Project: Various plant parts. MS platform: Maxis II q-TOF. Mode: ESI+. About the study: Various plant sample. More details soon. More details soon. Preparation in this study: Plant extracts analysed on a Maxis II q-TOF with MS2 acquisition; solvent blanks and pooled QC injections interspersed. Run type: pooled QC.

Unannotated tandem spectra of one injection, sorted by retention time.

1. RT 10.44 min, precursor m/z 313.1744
313.177 999
295.167 205
225.127 58
197.128 56
296.169 55
123.081 54
191.104 52
199.108 49
163.110 48
211.110 47
267.175 45
235.109 44
213.127 43
253.126 40
181.097 38
249.166 36
277.157 36
212.118 34
217.088 34
159.078 32
121.067 32
223.108 31
217.122 31
149.098 30
187.112 30
199.078 29
227.141 28
133.064 28
224.114 28
133.097 27
169.100 26
189.128 24
171.086 24
183.115 24
173.134 23
195.120 22

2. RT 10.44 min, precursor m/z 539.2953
313.178 999
295.169 349
539.297 275
314.181 178
267.173 165
251.144 108
249.165 85
296.170 78
277.157 77
211.112 64
225.125 56
268.176 54
253.115 50
253.156 48
149.095 42
207.114 42
537.280 39
355.193 38
93.070 38
157.097 37
109.102 36
213.091 34
121.100 31
315.183 31
209.097 31
252.145 30
199.119 29
217.116 29
171.076 25
237.124 25
189.089 25
234.100 24
279.174 23
255.139 23
197.132 23
123.079 22

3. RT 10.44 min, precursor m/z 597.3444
311.164 999
293.153 689
399.213 659
149.096 477
265.156 425
107.049 405
459.236 374
247.150 288
207.103 283
237.163 280
161.096 277
329.171 258
283.172 245
400.215 241
119.085 238
275.146 186
255.172 180
201.091 171
477.261 164
233.127 158
173.090 155
195.120 153
279.176 148
266.158 137
175.079 135
460.246 135
217.120 128
196.121 121
393.196 120
208.113 119
211.105 118
253.119 118
297.194 118
173.083 115
269.187 113
223.109 111

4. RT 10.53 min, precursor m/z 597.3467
459.233 999
399.214 920
297.183 406
460.241 369
400.220 243
357.205 242
237.158 171
298.188 171
279.174 171
311.163 170
197.129 158
521.253 155
293.150 143
251.179 143
339.198 140
123.083 126
105.033 119
195.119 107
161.095 94
269.188 87
417.227 86
247.148 86
597.341 84
175.111 79
312.169 76
161.056 74
255.168 73
149.098 72
313.180 72
283.165 67
199.111 66
255.193 61
358.208 54
265.163 51
151.108 50
159.117 45

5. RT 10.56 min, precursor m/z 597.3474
399.214 999
459.233 542
297.182 316
311.165 297
313.178 157
400.224 145
149.094 142
201.089 113
237.171 106
283.174 101
460.235 100
295.163 100
597.353 96
294.155 96
521.245 92
197.134 89
107.051 85
195.115 73
215.143 72
314.185 72
217.124 66
277.162 63
93.068 63
227.104 63
249.160 63
93.083 58
175.104 58
251.175 57
199.116 56
232.123 56
251.103 56
285.121 55
316.188 54
458.966 54
123.085 52
279.186 52

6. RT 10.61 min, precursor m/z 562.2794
395.181 999
562.284 634
335.160 576
396.184 265
501.257 188
336.165 128
307.167 52
397.188 47
313.180 42
502.266 40
201.051 30
337.169 23
353.170 20
317.149 20
308.168 17
412.178 14

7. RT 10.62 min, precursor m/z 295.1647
295.168 999
267.176 177
277.162 176
211.110 140
253.124 115
171.081 109
209.136 103
225.126 99
129.065 97
207.118 85
189.081 67
182.107 66
123.077 64
169.102 64
221.118 59
159.117 56
197.092 56
165.071 53
213.126 52
183.111 52
197.130 50
179.072 50
253.155 50
252.108 47
183.078 46
173.134 45
199.104 45
268.176 45
175.075 44
208.119 44
239.136 42
254.131 40
158.072 38
90.974 37
259.166 37
161.089 36

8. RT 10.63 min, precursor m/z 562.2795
395.181 999
562.284 629
335.161 512
396.184 247
501.255 135
336.166 93
502.260 57
397.183 43
313.179 36
307.162 36
337.165 24
201.052 23
353.172 19
314.186 17
503.271 15
189.089 14
295.169 12
177.164 10

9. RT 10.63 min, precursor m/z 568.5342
568.538 999
184.168 140
313.178 100
295.169 44
267.172 37
163.073 33
521.255 31
203.138 29
185.171 28
314.179 18
107.050 15
355.185 14
461.228 12
277.152 11
164.083 11
133.099 11
385.377 10
177.123 9
171.115 9
133.062 9
211.111 9
213.090 8
315.175 8
187.108 8
249.163 7
225.129 7
199.110 7
135.079 6
149.094 6
211.143 6
175.143 6
271.132 6
283.167 6
231.109 6
223.105 6
221.096 6

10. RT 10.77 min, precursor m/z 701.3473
271.105 999
134.059 802
643.299 303
313.179 193
272.108 155
644.304 116
253.097 69
135.063 55
295.164 54
267.175 49
314.184 26
273.118 21
645.297 20
625.292 18
145.100 17
254.090 15
296.171 14
583.279 13
357.164 13
120.044 12
584.274 12
249.166 11
271.160 11
446.225 11
239.176 10

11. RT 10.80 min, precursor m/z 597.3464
295.165 999
313.181 796
267.170 478
311.156 452
119.084 417
314.184 365
121.063 330
239.180 316
149.099 298
293.151 298
151.109 278
225.157 278
91.053 243
247.125 217
411.441 209
95.053 203
356.241 203
380.175 203
105.032 194
176.880 191
466.324 191
232.122 188
521.237 185
239.104 180
265.157 180
401.055 174
280.099 171
94.056 165
279.171 165
277.155 159
595.391 159
358.850 153
315.193 151
84.103 148
189.090 148
297.169 148

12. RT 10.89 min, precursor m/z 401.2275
313.177 999
295.166 840
401.232 272
383.219 191
314.180 190
189.092 156
267.174 134
161.097 116
296.167 93
225.128 87
365.211 86
268.183 79
199.114 72
277.156 71
173.102 67
271.129 62
171.080 56
173.098 52
253.121 51
147.084 50
279.132 49
211.110 48
201.128 46
381.312 43
227.139 41
239.107 40
315.185 39
278.165 39
71.049 35
384.226 34
285.191 34
121.102 33
200.116 31
135.081 30
283.170 27
185.092 25

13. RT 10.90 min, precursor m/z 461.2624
149.095 999
107.049 295
441.367 171
413.371 164
147.115 116
191.144 115
461.264 111
150.099 103
161.132 102
423.355 99
442.379 91
173.132 90
414.380 89
395.364 87
175.148 54
424.361 52
107.083 44
123.119 43
165.125 43
217.193 40
149.132 40
119.083 38
135.114 38
95.086 37
125.130 36
445.372 35
396.373 32
177.125 31
299.235 29
99.082 28
163.144 28
109.101 27
165.161 25
272.243 23
459.362 23
166.130 22

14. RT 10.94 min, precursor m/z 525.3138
525.320 999
313.177 831
295.167 372
267.173 177
177.127 142
314.183 136
249.162 105
107.048 103
251.142 96
277.158 93
296.168 80
207.115 70
253.123 66
209.096 64
211.110 53
197.092 52
171.079 51
175.076 50
225.128 48
159.079 45
199.111 45
331.189 45
123.082 45
163.072 42
193.101 42
227.141 40
239.179 39
268.182 38
173.094 38
239.145 35
285.181 34
283.166 34
269.149 33
137.094 33
226.128 33
223.113 32

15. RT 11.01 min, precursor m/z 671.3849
311.158 999
293.159 633
547.305 561
295.171 542
610.281 461
429.090 458
297.180 408
615.340 328
615.401 324
298.181 320
615.303 301
149.098 290
297.230 290
73.028 275
146.084 275
336.161 271
239.181 263
102.090 248
163.112 248
650.256 244
616.899 236
125.031 233
141.086 233
335.172 233
147.051 225
119.086 217
213.123 210
95.088 206
163.074 206
164.076 206
453.183 206
145.100 195
259.150 195
551.240 195
379.160 191
124.039 187

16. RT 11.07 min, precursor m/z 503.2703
503.274 999
337.175 493
338.178 115
189.085 57
295.165 23
297.176 22
319.164 16
339.183 15
215.104 14
255.131 13
207.106 13
267.179 13
277.165 13
441.288 12
237.167 12
355.187 11
313.185 11
195.120 10
203.175 10
424.369 8
128.953 8
415.235 8
88.079 7
168.116 7
337.702 7
183.169 7
298.183 7
396.858 7
316.196 7
319.228 7
443.242 7
182.017 7
346.216 7
93.071 7
134.098 7
301.223 7

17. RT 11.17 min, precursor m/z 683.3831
547.304 999
311.159 931
293.151 636
503.284 535
133.097 453
313.196 427
133.062 400
294.147 393
189.089 378
335.167 370
203.147 340
175.115 325
371.209 325
294.206 310
297.168 303
353.169 299
265.156 295
616.312 284
243.098 281
118.088 269
538.254 266
143.084 251
215.142 251
107.048 247
83.049 236
327.206 236
200.956 228
453.222 224
88.074 221
108.054 221
312.179 221
394.842 221
623.201 221
652.687 221
175.066 217
203.067 213

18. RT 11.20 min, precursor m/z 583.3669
313.178 999
295.172 327
134.060 256
314.179 251
115.053 212
267.172 152
177.128 113
277.158 110
296.178 110
279.168 105
271.113 93
131.081 76
353.164 72
268.175 68
193.103 65
253.120 65
221.128 64
102.091 58
175.107 57
329.181 57
197.128 55
315.183 49
355.206 48
175.075 46
199.113 43
171.118 42
181.098 40
251.141 40
137.102 39
277.058 39
285.179 39
83.052 36
207.112 36
191.107 35
239.182 35
157.106 35

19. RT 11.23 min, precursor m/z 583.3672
313.178 999
134.058 594
271.106 436
295.167 176
314.182 157
102.091 127
315.181 100
311.165 99
267.175 92
283.174 77
272.108 76
134.082 68
207.119 62
355.187 61
229.116 53
135.121 50
235.112 50
227.133 49
253.124 48
120.047 47
225.124 45
279.179 44
312.173 43
223.106 43
97.065 42
296.167 42
277.164 41
239.142 40
213.124 38
183.079 38
195.117 36
123.046 35
214.095 35
297.185 34
565.311 34
285.182 34

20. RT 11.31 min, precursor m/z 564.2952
395.180 999
564.299 634
335.159 523
396.184 259
503.274 202
336.165 103
201.051 60
504.281 58
397.188 50
307.164 48
313.177 39
396.226 32
353.165 23
295.165 19
337.169 15
267.171 15
316.194 14
315.186 13
314.182 12
505.280 11

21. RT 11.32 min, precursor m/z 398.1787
269.090 999
134.060 617
136.038 201
270.094 190
295.168 171
273.084 127
313.179 98
251.078 73
135.063 64
267.171 61
255.074 53
277.155 38
296.174 34
314.180 31
211.108 29
225.124 28
271.094 25
207.114 23
253.121 20
274.087 20
120.044 20
249.160 17
239.141 16
256.077 16
116.047 16
252.081 15
239.106 15
201.090 13
157.068 13
355.191 13
237.123 13
137.041 12
209.129 12
106.066 11
268.175 11
197.131 11

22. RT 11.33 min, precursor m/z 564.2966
395.182 999
564.300 557
335.160 514
396.185 256
336.164 153
503.272 144
307.164 61
397.192 48
395.233 46
313.177 40
353.172 39
504.276 39
295.165 26
191.105 22
314.183 22
337.162 20
201.052 20
396.238 15
121.065 13
296.177 13
317.147 13
485.255 11
523.379 10

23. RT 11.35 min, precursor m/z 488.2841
488.286 999
103.075 482
147.101 463
381.210 440
251.112 244
382.214 138
399.222 121
339.164 104
207.084 96
191.126 93
383.214 70
252.112 68
340.161 50
295.130 45
239.089 40
104.078 35
208.091 34
148.106 28
307.137 26
410.393 19
175.109 18
219.090 17
89.059 17
241.125 16
409.378 15
192.127 14
314.197 14
411.390 14
253.122 13
147.047 13
297.188 13
455.353 13
241.093 13
159.113 13
221.080 12
177.108 12

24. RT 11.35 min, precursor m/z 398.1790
269.091 999
134.059 724
136.040 234
295.165 185
270.092 137
273.085 117
313.176 67
135.063 67
251.077 65
255.073 62
277.159 48
137.041 47
120.044 37
267.169 36
270.122 31
207.172 31
173.096 30
314.182 28
383.334 26
296.291 24
225.121 23
88.075 23
211.107 22
174.099 22
109.102 22
297.178 21
119.083 20
161.065 19
396.293 18
253.119 18
383.213 18
183.078 18
255.132 17
141.091 16
84.088 16
249.167 15

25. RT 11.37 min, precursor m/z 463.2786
151.111 999
133.103 148
95.049 132
463.285 98
152.114 96
295.166 64
109.064 56
81.034 44
123.116 41
313.177 37
107.086 33
253.120 28
267.172 25
109.101 23
229.086 21
134.102 20
277.154 20
79.055 19
91.053 17
445.276 16
93.069 16
139.111 15
187.106 14
296.166 13
82.040 13
81.070 12
175.070 11

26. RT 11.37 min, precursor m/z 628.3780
88.076 999
311.163 370
313.177 253
293.152 121
151.112 90
265.160 89
312.165 72
314.183 60
295.166 58
283.165 57
247.150 50
563.288 44
294.156 44
628.385 38
89.075 37
267.174 35
225.126 34
275.144 33
185.095 30
195.115 28
241.121 26
227.107 26
161.095 25
479.290 24
189.088 23
277.155 23
223.109 22
269.186 22
355.064 22
135.077 21
145.099 21
329.173 20
353.165 20
237.159 19
159.077 19
175.071 18

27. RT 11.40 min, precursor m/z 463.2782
151.110 999
152.115 150
133.102 147
95.049 104
295.165 87
463.283 60
313.174 44
81.031 40
93.069 39
83.049 32
109.064 26
105.072 23
95.087 21
267.171 19
445.275 17
153.116 17
109.106 16
81.069 16
123.117 14
427.347 12
133.122 12
235.105 12
139.112 11
229.082 11
164.920 10

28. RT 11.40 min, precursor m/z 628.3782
88.076 999
311.160 444
313.176 290
293.149 118
312.163 102
151.109 98
355.066 85
265.158 84
295.170 76
275.144 75
563.295 75
89.079 57
225.123 46
90.079 43
283.166 41
247.144 41
201.087 40
294.156 34
267.172 34
385.197 34
195.115 31
211.114 31
355.195 31
266.162 31
628.379 29
248.150 29
173.094 28
157.098 28
368.189 28
234.139 27
161.099 25
249.133 24
297.090 24
217.077 24
189.103 23
203.064 23

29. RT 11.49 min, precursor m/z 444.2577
337.184 999
103.075 951
147.101 843
444.262 363
295.139 347
338.187 308
296.138 163
339.187 100
148.104 97
355.199 91
239.092 75
337.231 68
207.084 63
297.132 41
104.077 38
442.378 32
425.373 31
356.204 29
247.132 26
240.095 24
149.108 22
109.100 19
357.197 15
147.017 15
107.085 15
297.162 14
97.100 14
121.095 14
263.131 14
162.134 13
217.198 13
191.187 13
241.089 12
336.947 12
411.317 12
426.359 12

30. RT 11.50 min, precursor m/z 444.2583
337.184 999
103.075 811
147.101 697
295.137 400
444.262 312
338.186 293
296.140 100
239.093 80
339.186 77
355.196 75
207.088 73
148.104 64
104.077 42
297.138 36
442.380 32
442.367 30
191.180 21
205.111 21
221.082 20
425.373 19
247.132 15
410.362 14
356.206 14
208.087 13
263.109 13
240.093 12
